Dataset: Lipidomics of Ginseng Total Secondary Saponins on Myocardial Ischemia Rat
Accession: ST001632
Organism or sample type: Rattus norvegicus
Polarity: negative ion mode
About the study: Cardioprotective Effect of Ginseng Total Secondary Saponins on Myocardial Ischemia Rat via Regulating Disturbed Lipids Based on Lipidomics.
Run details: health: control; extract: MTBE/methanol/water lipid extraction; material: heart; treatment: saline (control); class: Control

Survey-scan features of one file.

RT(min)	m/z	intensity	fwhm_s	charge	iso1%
21.21	716.523	1.6e3	5	-	-
21.39	790.581	1.3e3	12	-	-
21.41	806.413	1.8e3	15	-	-
21.41	413.279	1.0e3	11	-	-
21.47	742.499	1.9e3	10	-	-
21.48	905.579	2.5e3	34	-	-
21.54	762.514	2.1e3	17	-	-
21.63	828.570	2.5e3	30	-	-
21.65	855.584	1.9e3	23	-	-
21.69	836.566	1.6e3	21	-	-
21.90	600.391	2.3e3	28	-	-
21.90	792.495	1.6e3	10	-	-
22.01	737.484	1.4e3	11	-	-
22.05	413.279	9.2e2	9	-	-
22.21	905.577	1.5e3	14	-	-
22.27	828.570	2.1e3	8	-	-
22.29	855.584	1.8e3	17	-	-
22.36	600.390	1.9e3	13	-	-
22.45	849.564	1.8e3	22	-	-
22.51	806.415	1.6e3	12	-	-
22.63	940.647	2.4e3	16	-	-
22.63	600.390	2.0e3	21	-	-
22.69	762.514	1.3e3	12	-	-
22.78	742.499	2.4e3	11	-	-
22.94	836.567	1.6e3	14	-	-
22.96	966.664	2.3e3	26	-	-
23.09	918.495	1.4e3	5	-	-
23.11	600.390	2.3e3	17	-	-
23.11	792.494	1.3e3	15	-	-
23.16	905.579	2.0e3	10	-	-
23.31	855.584	1.6e3	23	-	-
23.33	762.516	1.4e3	15	-	-
23.36	849.566	2.1e3	7	-	-
23.36	836.566	1.3e3	21	-	-
23.38	790.581	9.8e2	7	-	-
23.40	627.407	1.1e3	13	-	-
23.58	828.570	1.7e3	7	-	-
23.63	806.415	1.8e3	9	-	-
23.67	905.580	1.6e3	32	-	-
23.76	918.496	1.5e3	13	-	-
23.85	828.569	1.8e3	5	-	-
23.89	792.494	1.8e3	4	-	-
